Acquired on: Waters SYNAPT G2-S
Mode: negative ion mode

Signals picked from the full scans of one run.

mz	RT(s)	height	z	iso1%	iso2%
684.614	763	6.2e2	-	-	-
843.508	763	6.2e2	1	85	-
799.589	763	6.0e2	-	-	-
786.526	763	5.8e2	-	-	-
605.330	763	5.8e2	-	-	-
789.567	763	5.7e2	-	-	-
924.591	763	5.6e2	-	-	-
868.517	763	5.4e2	-	-	-
808.543	763	5.4e2	1	56	-
855.554	763	5.4e2	-	-	-
702.547	763	5.0e2	-	-	-
837.538	763	4.9e2	-	-	-
780.550	763	4.7e2	-	-	-
796.581	763	4.7e2	-	-	-
710.627	763	4.6e2	-	-	-
759.530	763	4.4e2	-	-	-
810.525	763	4.3e2	-	-	-
816.490	763	4.2e2	-	-	-
928.584	763	4.0e2	-	-	-
693.468	763	4.0e2	1	67	-
808.507	763	4.0e2	-	-	-
610.541	764	2.9e3	1	37	-
779.568	764	2.0e3	1	40	-
846.549	764	2.0e3	1	48	-
896.564	764	1.4e3	1	51	-
600.512	764	1.2e3	1	41	32
726.543	764	1.1e3	-	-	-
804.589	764	1.0e3	-	-	-
585.326	764	9.8e2	-	-	-
770.572	764	8.0e2	1	73	-
882.582	764	7.7e2	1	73	-
794.507	764	7.1e2	-	-	-
791.488	764	7.0e2	-	-	-
844.567	764	6.7e2	-	-	-
803.534	764	5.6e2	-	-	-
759.515	764	5.6e2	-	-	-
754.540	764	5.5e2	-	-	-
725.533	764	5.4e2	-	-	-
671.464	764	5.1e2	-	-	-
700.524	764	5.1e2	1	37	39
814.557	764	5.0e2	-	-	-
804.547	764	4.9e2	-	-	-
847.563	764	4.6e2	-	-	-
818.500	764	4.2e2	-	-	-
796.505	764	4.1e2	-	-	-
803.570	765	1.0e3	-	-	-
805.575	765	8.0e2	-	-	-
870.523	765	4.0e2	-	-	-
830.587	767	7.0e2	-	-	-
427.216	768	5.1e2	-	-	-
443.246	769	3.3e3	1	33	-
335.294	769	5.8e2	-	-	-
291.197	771	1.9e3	-	-	-
428.283	771	6.1e2	-	-	-
761.536	771	4.4e2	-	-	-
845.583	771	4.0e2	-	-	-
213.015	772	4.4e2	-	-	-
526.283	773	6.9e2	-	-	-
477.247	773	6.1e2	1	34	-
805.588	775	6.4e2	-	-	-
789.558	775	5.3e2	-	-	-
476.274	775	4.9e2	-	-	-
255.233	776	2.1e3	1	17	-
568.493	777	2.7e3	1	31	-
522.486	777	7.7e2	1	29	-
558.466	777	6.1e2	1	48	-
850.475	777	5.1e2	-	-	-
508.339	778	7.4e2	1	37	-
342.246	778	7.3e2	-	-	-
746.562	778	4.7e2	-	-	-
746.549	779	4.9e2	-	-	-
365.342	780	9.2e2	1	26	-
793.505	780	6.7e2	-	-	-
383.352	781	2.5e3	1	29	-
552.498	781	7.3e2	-	-	-
862.665	781	4.8e2	1	35	-
821.515	781	4.4e2	-	-	-
817.659	781	4.0e2	-	-	-
908.600	782	4.9e2	1	53	-
726.535	782	4.7e2	-	-	-
339.327	783	9.9e2	-	-	-
865.459	783	5.6e2	-	-	-
717.531	784	4.0e2	-	-	-
804.564	785	1.2e3	-	-	-
848.440	787	5.3e2	-	-	-
862.654	787	4.4e2	-	-	-
770.573	787	4.3e2	-	-	-
815.433	788	5.7e2	-	-	-
297.280	790	1.1e3	-	-	-
793.503	792	6.9e2	-	-	-
844.688	792	5.6e2	-	-	-
723.514	795	8.3e2	-	-	-
690.601	796	4.5e2	-	-	-
789.520	796	4.3e2	-	-	-
831.583	796	4.0e2	-	-	-
367.358	799	6.2e2	-	-	-
149.994	799	5.9e2	-	-	-
779.576	799	4.8e2	-	-	-
135.971	800	2.4e3	-	-	-
168.989	802	3.4e3	-	-	-
97.934	802	1.3e3	-	-	-
139.929	802	1.1e3	-	-	-
661.438	803	2.9e3	1	50	-
772.525	803	2.8e3	-	-	-
879.652	803	2.6e3	-	-	-
722.509	803	1.9e3	-	-	-
875.581	803	1.6e3	-	-	-
854.553	803	1.5e3	-	-	-
692.619	803	1.3e3	-	-	-
865.493	803	1.1e3	-	-	-
844.557	803	1.1e3	-	-	-
812.543	804	3.7e3	1	50	30
773.532	804	3.6e3	-	-	-
769.500	804	3.4e3	1	40	-
786.526	804	3.3e3	1	57	-
822.437	804	3.2e3	1	68	-
761.528	804	3.1e3	1	44	-
878.500	804	2.8e3	-	-	-
771.516	804	2.8e3	-	-	-
793.500	804	2.7e3	1	47	-
808.509	804	2.6e3	-	-	-
745.500	804	2.4e3	-	-	-
323.190	804	2.4e3	-	-	-
865.502	804	2.1e3	1	38	-
682.589	804	2.0e3	-	-	-
746.563	804	1.8e3	-	-	-
473.282	804	1.8e3	1	28	-
701.509	804	1.7e3	-	-	-
671.464	804	1.6e3	-	-	-
723.499	804	1.6e3	-	-	-
817.499	804	1.5e3	-	-	-
731.522	804	1.5e3	-	-	-
782.496	804	1.4e3	-	-	-
759.513	804	1.3e3	-	-	-
100.933	804	1.2e3	-	-	-
789.506	804	1.2e3	-	-	-
721.500	804	1.2e3	-	-	-
843.541	804	1.2e3	-	-	-
764.556	804	1.1e3	-	-	-
451.320	804	1.1e3	-	-	-
797.535	804	1.1e3	-	-	-
853.490	804	1.0e3	-	-	-
791.486	804	9.9e2	-	-	-
736.520	804	9.7e2	-	-	-
824.546	804	9.0e2	-	-	-
705.507	804	9.0e2	-	-	-
904.585	804	8.5e2	-	-	-
828.497	804	8.2e2	-	-	-
880.510	804	7.4e2	-	-	-
735.515	804	6.9e2	-	-	-
725.509	804	6.5e2	-	-	-
822.564	804	6.4e2	-	-	-
817.558	804	6.0e2	-	-	-
798.529	804	5.8e2	-	-	-
728.558	804	5.6e2	-	-	-
918.578	804	5.4e2	-	-	-
816.581	804	5.3e2	-	-	-
479.351	804	5.1e2	-	-	-
800.555	804	4.8e2	-	-	-
752.525	805	3.7e3	1	38	-
135.895	805	3.7e3	-	-	-
898.489	805	3.5e3	1	76	81
881.515	805	3.5e3	1	58	-
816.530	805	3.4e3	1	59	106
325.184	805	3.3e3	-	-	-
737.534	805	3.2e3	-	-	-
760.517	805	3.0e3	-	-	-
626.215	805	2.9e3	1	41	-
863.561	805	2.5e3	1	47	-
902.512	805	2.2e3	1	49	-
770.562	805	1.8e3	-	-	-
319.231	805	1.8e3	-	-	-
913.576	805	1.8e3	-	-	-
628.233	805	1.7e3	-	-	-
114.934	805	1.6e3	-	-	-
305.215	805	1.4e3	-	-	-
277.184	805	1.3e3	-	-	-
291.199	805	1.0e3	-	-	-
828.483	805	8.8e2	-	-	-
831.502	805	8.6e2	-	-	-
437.266	805	8.2e2	-	-	-
873.556	805	5.2e2	-	-	-
855.501	806	2.8e3	1	80	-
880.662	806	2.5e3	1	63	-
871.538	806	2.5e3	1	59	31
882.515	806	1.9e3	-	-	-
852.633	806	1.7e3	1	58	-
795.527	806	1.4e3	-	-	-
619.285	806	1.2e3	1	39	-
483.272	806	1.2e3	-	-	-
599.319	806	1.1e3	-	-	-
821.498	806	1.0e3	-	-	-
796.521	806	9.7e2	-	-	-
640.194	806	8.9e2	-	-	-
949.530	806	8.8e2	-	-	-
281.249	806	8.0e2	-	-	-
912.575	806	8.0e2	-	-	-
849.546	806	6.5e2	-	-	-
699.494	806	6.5e2	-	-	-
810.558	806	5.5e2	-	-	-
